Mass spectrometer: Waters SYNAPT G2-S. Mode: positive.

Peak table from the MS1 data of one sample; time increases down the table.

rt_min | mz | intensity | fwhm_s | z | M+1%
18.75 | 343.0153 | 6.9e2 | 120 | - | -
18.75 | 211.1819 | 6.4e2 | 69 | - | -
18.75 | 489.3183 | 5.6e2 | 91 | - | -
18.75 | 153.0907 | 5.6e2 | 161 | - | -
18.75 | 814.6183 | 5.1e2 | 54 | - | -
18.75 | 509.4539 | 5.0e2 | 132 | - | -
18.75 | 827.6465 | 4.1e2 | 41 | - | -
18.75 | 137.1076 | 4.0e2 | 46 | - | -
18.75 | 788.8867 | 3.8e2 | 66 | - | -
18.75 | 681.4947 | 3.7e2 | 25 | - | -
18.83 | 296.2942 | 1.5e3 | 235 | 1 | 28
18.83 | 167.1542 | 1.2e3 | 139 | - | -
18.83 | 374.3416 | 8.4e2 | 156 | - | -
18.83 | 430.3804 | 7.5e2 | 37 | - | -
18.83 | 551.3286 | 6.3e2 | 41 | - | -
18.83 | 193.1698 | 5.6e2 | 152 | - | -
18.83 | 784.4840 | 5.5e2 | 140 | - | -
18.83 | 633.1119 | 5.2e2 | 107 | - | -
18.83 | 839.6342 | 4.6e2 | 29 | - | -
18.83 | 213.2394 | 3.7e2 | 29 | - | -
18.89 | 184.1806 | 1.9e3 | 100 | - | -
18.89 | 343.0724 | 6.8e2 | 42 | - | -
18.89 | 740.4583 | 5.9e2 | 24 | - | -
18.89 | 270.3146 | 5.9e2 | 137 | - | -
18.89 | 565.5151 | 5.1e2 | 58 | - | -
18.89 | 731.1278 | 4.4e2 | 41 | - | -
18.89 | 535.4715 | 4.3e2 | 49 | - | -
18.97 | 780.1478 | 1.9e3 | 172 | 1 | 45
18.97 | 844.6830 | 1.0e3 | 58 | - | -
18.97 | 259.2846 | 7.9e2 | 54 | - | -
18.97 | 212.1641 | 7.0e2 | 345 | - | -
18.97 | 841.6693 | 6.8e2 | 20 | - | -
18.97 | 751.5280 | 6.0e2 | 46 | - | -
18.97 | 556.4349 | 5.7e2 | 91 | - | -
18.97 | 709.1254 | 5.6e2 | 25 | - | -
18.97 | 335.1655 | 5.2e2 | 20 | - | -
18.97 | 267.2069 | 4.9e2 | 61 | - | -
18.97 | 566.6193 | 3.9e2 | 37 | - | -
19.03 | 307.0430 | 2.1e3 | 24 | - | -
19.03 | 476.3047 | 1.0e3 | 110 | - | -
19.03 | 207.1855 | 8.3e2 | 238 | - | -
19.03 | 313.3205 | 8.1e2 | 86 | - | -
19.03 | 239.1482 | 7.5e2 | 69 | - | -
19.03 | 685.4364 | 7.4e2 | 86 | - | -
19.03 | 184.1694 | 6.3e2 | 156 | - | -
19.03 | 340.3925 | 5.7e2 | 345 | - | -
19.03 | 269.2646 | 5.4e2 | 66 | - | -
19.03 | 283.1715 | 5.0e2 | 37 | - | -
19.03 | 768.6969 | 4.8e2 | 41 | - | -
19.03 | 737.4800 | 3.9e2 | 53 | - | -
19.11 | 137.0459 | 2.6e3 | 34 | - | -
19.11 | 705.1183 | 1.4e3 | 20 | - | -
19.11 | 564.3575 | 9.2e2 | 208 | - | -
19.11 | 457.2717 | 5.8e2 | 102 | - | -
19.11 | 590.4208 | 5.7e2 | 53 | - | -
19.11 | 315.1775 | 5.4e2 | 119 | - | -
19.11 | 570.5932 | 5.2e2 | 46 | - | -
19.11 | 503.3017 | 4.9e2 | 34 | - | -
19.11 | 153.1021 | 4.8e2 | 41 | - | -
19.11 | 389.2506 | 4.2e2 | 24 | - | -
19.17 | 170.1648 | 1.9e3 | 53 | - | -
19.17 | 614.1677 | 8.5e2 | 65 | - | -
19.17 | 193.1450 | 7.9e2 | 196 | - | -
19.17 | 483.2196 | 6.4e2 | 69 | - | -
19.17 | 609.3871 | 6.4e2 | 123 | - | -
19.17 | 836.7564 | 5.2e2 | 29 | - | -
19.17 | 842.6686 | 5.0e2 | 58 | - | -
19.17 | 497.2275 | 4.7e2 | 24 | - | -
19.23 | 707.1263 | 1.6e3 | 189 | - | -
19.23 | 176.1081 | 9.4e2 | 42 | - | -
19.23 | 832.6824 | 7.0e2 | 86 | - | -
19.23 | 820.7295 | 5.3e2 | 29 | - | -
19.23 | 584.4735 | 4.8e2 | 61 | - | -
19.23 | 428.3781 | 4.3e2 | 32 | - | -
19.23 | 688.5231 | 4.1e2 | 71 | - | -
19.23 | 759.5695 | 4.1e2 | 32 | - | -
19.23 | 733.5444 | 3.6e2 | 41 | - | -
19.31 | 416.0349 | 8.3e2 | 102 | - | -
19.31 | 110.0716 | 6.5e2 | 95 | - | -
19.31 | 335.1241 | 6.0e2 | 165 | - | -
19.31 | 822.7449 | 5.7e2 | 37 | - | -
19.31 | 428.3707 | 5.6e2 | 49 | - | -
19.31 | 658.5128 | 4.6e2 | 29 | - | -
19.31 | 389.3948 | 4.0e2 | 62 | - | -
19.37 | 762.2210 | 3.7e3 | 29 | - | -
19.37 | 139.1229 | 1.5e3 | 144 | - | -
19.37 | 540.4451 | 6.5e2 | 107 | - | -
19.37 | 696.6400 | 6.2e2 | 81 | - | -
19.37 | 264.1955 | 5.1e2 | 53 | - | -
19.37 | 328.2078 | 4.9e2 | 37 | - | -
19.37 | 752.6393 | 4.5e2 | 61 | - | -
19.37 | 224.1749 | 4.4e2 | 46 | - | -
19.45 | 537.1646 | 3.0e3 | 100 | - | -
19.45 | 551.5046 | 1.1e3 | 83 | 1 | 46
19.45 | 817.6742 | 7.4e2 | 53 | - | -
19.45 | 241.2738 | 7.0e2 | 74 | - | -
19.45 | 311.2925 | 7.0e2 | 196 | - | -
19.45 | 182.1735 | 6.7e2 | 123 | - | -
19.45 | 520.3344 | 6.4e2 | 41 | - | -
19.45 | 470.5779 | 6.3e2 | 176 | - | -
19.45 | 304.7427 | 6.0e2 | 78 | - | -
19.45 | 615.1755 | 5.9e2 | 37 | - | -
19.45 | 708.1369 | 5.6e2 | 37 | - | -
19.45 | 431.0895 | 5.3e2 | 37 | - | -
19.45 | 355.2176 | 4.9e2 | 49 | - | -
19.45 | 813.6293 | 4.7e2 | 34 | - | -
19.45 | 359.2390 | 4.6e2 | 36 | - | -
19.45 | 411.3700 | 4.5e2 | 37 | - | -
19.45 | 828.5167 | 4.4e2 | 54 | - | -
19.51 | 415.0369 | 1.8e3 | 37 | - | -
19.51 | 322.2113 | 1.2e3 | 189 | - | -
19.51 | 786.6016 | 1.0e3 | 44 | - | -
19.51 | 489.3124 | 7.1e2 | 24 | - | -
19.51 | 696.4288 | 5.6e2 | 83 | - | -
19.51 | 225.1972 | 5.5e2 | 41 | - | -
19.51 | 614.4812 | 5.4e2 | 139 | - | -
19.51 | 220.1696 | 5.2e2 | 180 | - | -
19.51 | 783.1445 | 4.3e2 | 58 | - | -
19.51 | 218.1069 | 3.9e2 | 20 | - | -
19.59 | 476.3071 | 1.0e3 | 62 | - | -
19.59 | 283.2622 | 8.9e2 | 111 | - | -
19.59 | 533.3395 | 8.8e2 | 58 | - | -
19.59 | 125.1074 | 8.6e2 | 135 | - | -
19.59 | 702.4083 | 7.5e2 | 107 | - | -
19.59 | 732.5428 | 7.1e2 | 49 | - | -
19.59 | 166.1338 | 5.0e2 | 34 | - | -
19.59 | 496.4175 | 4.0e2 | 34 | - | -
19.59 | 284.2949 | 3.7e2 | 25 | - | -
19.65 | 219.1868 | 1.3e3 | 279 | - | -
19.65 | 277.1918 | 8.3e2 | 156 | - | -
19.65 | 427.3896 | 7.3e2 | 271 | - | -
19.65 | 634.4506 | 5.0e2 | 54 | - | -
19.65 | 814.6251 | 4.8e2 | 44 | - | -
19.65 | 801.6202 | 4.8e2 | 49 | - | -
19.65 | 173.0791 | 4.5e2 | 41 | - | -
19.65 | 570.4557 | 3.5e2 | 24 | - | -
19.71 | 752.2328 | 3.0e3 | 271 | - | -
19.71 | 250.1916 | 1.1e3 | 37 | - | -
19.71 | 280.1902 | 7.5e2 | 235 | - | -
19.71 | 796.7364 | 7.1e2 | 32 | - | -
19.71 | 226.1423 | 6.3e2 | 34 | - | -
19.71 | 517.3434 | 5.8e2 | 49 | - | -
19.71 | 351.0985 | 5.7e2 | 127 | - | -
19.71 | 460.4763 | 4.8e2 | 32 | - | -
19.71 | 118.0657 | 3.8e2 | 37 | - | -
19.79 | 631.1100 | 1.1e3 | 147 | 1 | 61
19.79 | 608.3815 | 1.1e3 | 34 | - | -
19.79 | 782.1438 | 1.1e3 | 61 | - | -
19.79 | 810.7461 | 7.0e2 | 103 | - | -
19.79 | 621.3931 | 6.8e2 | 119 | - | -
19.79 | 711.2061 | 5.7e2 | 54 | - | -
19.79 | 523.2982 | 5.6e2 | 69 | - | -
19.85 | 210.1864 | 9.3e2 | 50 | - | -
19.85 | 432.2793 | 8.1e2 | 29 | - | -
19.85 | 230.1514 | 7.7e2 | 79 | - | -
19.85 | 244.7870 | 7.3e2 | 115 | - | -
19.85 | 246.7837 | 5.6e2 | 262 | - | -
19.85 | 143.1171 | 4.7e2 | 37 | - | -
19.85 | 749.5185 | 4.0e2 | 46 | - | -
19.93 | 707.1362 | 1.3e3 | 34 | - | -
19.93 | 325.3293 | 5.2e2 | 81 | - | -
19.93 | 379.1942 | 5.0e2 | 34 | - | -
19.93 | 611.3591 | 4.4e2 | 29 | - | -
19.93 | 388.2526 | 4.4e2 | 62 | - | -
19.93 | 472.5756 | 4.4e2 | 46 | - | -
19.93 | 703.5072 | 4.2e2 | 49 | - | -
19.93 | 154.1227 | 4.0e2 | 46 | - | -
19.93 | 423.2168 | 4.0e2 | 50 | - | -
19.99 | 706.1410 | 8.8e2 | 41 | - | -
19.99 | 454.6030 | 7.4e2 | 180 | - | -
19.99 | 409.2842 | 7.2e2 | 29 | - | -
19.99 | 322.7132 | 7.0e2 | 235 | - | -
19.99 | 246.1804 | 5.5e2 | 16 | - | -
19.99 | 600.4687 | 5.3e2 | 99 | - | -
19.99 | 516.5407 | 5.2e2 | 37 | - | -
20.07 | 429.2398 | 1.1e3 | 41 | - | -
20.07 | 614.1869 | 8.6e2 | 32 | - | -
20.07 | 182.1717 | 7.2e2 | 61 | - | -
20.07 | 787.5950 | 7.1e2 | 46 | - | -
20.07 | 213.8472 | 6.9e2 | 176 | - | -
20.07 | 533.3467 | 6.7e2 | 29 | - | -
20.07 | 400.9818 | 4.9e2 | 54 | - | -
20.07 | 403.3609 | 4.4e2 | 24 | - | -
20.07 | 438.6290 | 3.6e2 | 46 | - | -
20.13 | 349.1826 | 1.2e3 | 140 | - | -
20.13 | 813.6307 | 6.5e2 | 24 | - | -
20.13 | 395.1681 | 6.3e2 | 144 | - | -
20.13 | 783.1495 | 5.7e2 | 32 | - | -
20.13 | 549.4799 | 5.7e2 | 24 | - | -
20.13 | 238.1806 | 5.2e2 | 86 | - | -
20.13 | 644.4885 | 4.8e2 | 37 | - | -
20.13 | 304.7450 | 4.2e2 | 20 | - | -
20.13 | 334.6934 | 4.1e2 | 34 | - | -
20.19 | 723.5095 | 1.6e3 | 62 | - | -
20.19 | 231.2506 | 1.3e3 | 296 | - | -
20.19 | 780.1588 | 9.6e2 | 34 | - | -
20.19 | 708.1276 | 8.5e2 | 225 | - | -
20.19 | 341.3499 | 7.9e2 | 32 | - | -
20.19 | 468.5789 | 6.1e2 | 107 | - | -
20.19 | 459.2739 | 5.2e2 | 111 | - | -
